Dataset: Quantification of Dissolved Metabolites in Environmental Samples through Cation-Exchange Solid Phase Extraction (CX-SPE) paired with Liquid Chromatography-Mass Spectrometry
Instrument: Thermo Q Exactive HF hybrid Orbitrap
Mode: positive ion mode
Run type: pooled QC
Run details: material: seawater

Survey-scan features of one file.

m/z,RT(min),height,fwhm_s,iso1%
103.956,4.55,1.9e4,8,-
410.374,4.57,2.2e4,24,-
261.121,4.57,2.2e4,9,-
227.679,4.57,1.9e4,6,-
182.081,4.57,1.8e4,5,-
277.155,4.57,1.7e4,19,-
717.127,4.57,1.7e4,23,-
140.959,4.58,2.3e4,18,-
410.184,4.58,2.1e4,7,-
164.093,4.58,1.9e4,11,-
550.709,4.58,1.8e4,6,-
105.045,4.60,1.5e5,20,-
108.069,4.60,1.7e4,8,-
135.055,4.61,2.6e4,18,-
136.051,4.61,2.4e4,16,-
153.102,4.61,2.2e4,63,-
405.135,4.63,3.0e4,32,-
406.204,4.63,2.6e4,59,-
288.144,4.63,2.5e4,12,-
366.211,4.63,2.0e4,18,-
439.211,4.63,1.9e4,7,-
256.264,4.63,1.9e4,10,-
358.234,4.63,1.7e4,9,-
245.079,4.64,2.7e4,51,-
86.097,4.64,1.9e4,21,-
136.062,4.66,1.0e5,11,-
656.253,4.66,4.2e4,84,-
141.102,4.66,1.9e4,7,-
382.201,4.66,1.7e4,7,-
137.046,4.68,5.8e4,18,-
503.124,4.68,5.8e4,70,-
312.276,4.68,5.2e4,176,-
149.038,4.68,3.2e4,65,-
112.040,4.68,2.3e4,10,-
212.164,4.68,2.0e4,8,-
120.102,4.69,3.0e4,14,-
324.077,4.69,2.7e4,60,-
163.087,4.69,1.8e4,8,-
108.081,4.71,1.9e4,9,-
117.066,4.72,1.0e5,16,-
308.197,4.72,2.1e4,20,-
138.969,4.72,2.1e4,39,-
108.056,4.74,1.9e4,6,-
134.097,4.74,1.7e4,8,-
194.129,4.74,1.6e4,8,-
110.080,4.74,1.6e4,9,-
144.928,4.76,2.8e4,45,-
398.994,4.76,2.3e4,18,-
410.375,4.76,2.2e4,7,-
251.985,4.76,1.6e4,6,-
479.192,4.77,9.7e4,27,-
314.179,4.77,2.9e4,53,-
123.081,4.77,2.5e4,30,-
132.056,4.77,2.5e4,77,-
208.097,4.77,2.2e4,15,-
220.170,4.77,2.1e4,27,-
251.055,4.79,3.0e4,49,-
78.956,4.79,2.4e4,116,-
218.211,4.79,2.0e4,21,-
410.183,4.79,1.9e4,12,-
101.108,4.79,1.9e4,11,-
302.138,4.79,1.7e4,14,-
316.321,4.79,1.6e4,14,-
105.045,4.80,1.3e5,6,-
252.049,4.80,3.2e4,161,-
189.020,4.80,2.6e4,35,-
213.160,4.80,2.2e4,16,-
152.107,4.80,1.9e4,8,-
292.036,4.82,9.9e4,116,-
484.177,4.82,3.4e4,22,-
233.152,4.82,2.9e4,28,-
94.053,4.82,2.0e4,16,-
207.018,4.83,5.0e4,319,-
193.002,4.83,3.6e4,125,-
114.067,4.83,2.9e4,71,-
103.956,4.83,2.0e4,8,-
272.092,4.83,1.9e4,7,-
95.050,4.83,1.7e4,9,-
505.120,4.87,2.4e4,12,-
103.055,4.87,2.3e4,33,-
91.042,4.87,2.3e4,9,-
146.118,4.87,2.1e4,10,-
210.185,4.87,1.8e4,5,-
466.991,4.87,1.8e4,8,-
274.093,4.88,6.1e4,27,-
134.118,4.88,5.1e4,27,-
234.185,4.88,2.3e4,13,-
96.058,4.88,2.2e4,19,-
85.029,4.90,3.5e4,30,-
141.114,4.90,3.0e4,76,-
354.336,4.90,1.9e4,9,-
163.087,4.91,2.1e4,18,-
67.030,4.91,2.1e4,43,-
280.170,4.91,2.0e4,11,-
103.956,4.93,1.7e4,8,-
105.045,4.94,1.3e5,6,-
246.243,4.94,4.7e4,295,-
411.261,4.94,3.0e4,140,-
137.082,4.94,2.2e4,8,-
108.081,4.94,1.8e4,24,-
391.190,4.96,2.6e4,43,-
110.097,4.96,2.3e4,10,-
406.057,4.96,2.0e4,45,-
104.107,4.96,2.0e4,18,-
178.986,4.96,1.9e4,13,-
149.060,4.96,1.9e4,23,-
121.076,4.96,1.8e4,7,-
112.040,4.96,1.7e4,7,-
680.480,4.97,3.6e4,50,-
82.049,4.97,2.8e4,40,-
345.181,4.97,2.2e4,16,-
227.184,4.97,2.1e4,38,-
158.118,4.99,2.6e4,52,-
269.101,4.99,2.5e4,21,-
299.160,4.99,2.4e4,36,-
416.215,4.99,2.2e4,54,-
412.992,4.99,2.2e4,15,-
138.055,4.99,2.1e4,7,-
352.321,4.99,1.9e4,12,-
95.050,4.99,1.8e4,10,-
150.091,4.99,1.7e4,6,-
105.045,5.00,1.2e5,6,-
386.042,5.00,6.1e4,16,-
493.327,5.00,2.8e4,18,-
663.454,5.00,2.7e4,80,-
207.124,5.00,2.1e4,46,-
158.097,5.00,2.1e4,24,-
180.113,5.00,1.8e4,17,-
141.047,5.02,7.9e4,21,-
370.186,5.02,2.7e4,55,-
216.095,5.02,2.1e4,36,-
358.234,5.02,1.9e4,16,-
137.059,5.04,1.1e5,20,-
298.176,5.04,3.2e4,43,-
431.100,5.04,2.9e4,14,-
212.898,5.04,2.8e4,28,-
150.078,5.04,2.2e4,16,-
310.311,5.04,1.6e4,8,-
145.097,5.05,1.8e4,11,-
113.060,5.05,1.8e4,8,-
131.082,5.05,1.7e4,15,-
289.139,5.05,1.6e4,9,-
404.078,5.07,9.1e4,17,-
154.098,5.07,4.0e4,21,-
240.142,5.07,2.9e4,63,-
161.096,5.07,2.6e4,40,-
167.090,5.07,2.1e4,25,-
444.096,5.08,1.1e5,19,-
97.042,5.08,5.8e4,16,-
119.035,5.08,4.6e4,16,-
255.207,5.08,3.0e4,87,-
371.229,5.08,2.9e4,93,-
170.081,5.08,2.4e4,12,-
227.675,5.08,2.1e4,36,-
216.066,5.08,2.0e4,16,-
340.123,5.08,2.0e4,10,-
741.230,5.08,2.0e4,7,-
211.108,5.08,1.9e4,6,-
410.375,5.08,1.9e4,5,-
242.285,5.08,1.8e4,10,-
88.022,5.10,2.2e4,9,-
347.150,5.12,9.9e4,17,-
370.234,5.12,2.5e4,16,-
148.112,5.12,2.4e4,20,-
371.327,5.12,2.2e4,43,-
98.052,5.13,2.3e4,13,-
332.186,5.15,1.6e4,19,-
189.066,5.16,4.3e4,45,-
137.071,5.16,2.6e4,14,-
358.234,5.16,2.5e4,20,-
105.070,5.16,2.0e4,9,-
112.051,5.18,8.2e4,37,-
146.081,5.18,4.5e4,40,-
540.535,5.18,3.2e4,109,-
339.265,5.18,3.0e4,78,-
147.055,5.18,2.9e4,34,-
308.197,5.18,2.2e4,40,-
138.969,5.18,2.1e4,19,-
366.211,5.19,3.1e4,56,-
109.102,5.19,2.4e4,68,-
297.192,5.19,2.0e4,31,-
98.061,5.19,2.0e4,7,-
283.165,5.19,1.8e4,14,-
213.094,5.21,1.4e5,33,-
447.160,5.21,3.7e4,94,-
312.041,5.21,3.0e4,34,-
410.374,5.21,2.5e4,8,-
149.060,5.21,2.5e4,15,-
189.020,5.21,2.2e4,7,-
154.086,5.21,2.0e4,6,-
172.097,5.21,1.9e4,9,-
185.129,5.21,1.7e4,11,-
680.995,5.22,6.5e4,42,-
284.197,5.22,5.5e4,66,-
421.233,5.22,2.9e4,22,-
230.118,5.22,2.2e4,6,-
269.035,5.24,1.2e5,38,-
200.164,5.24,1.9e4,6,-
427.108,5.24,1.8e4,11,-
530.143,5.25,1.5e5,51,23
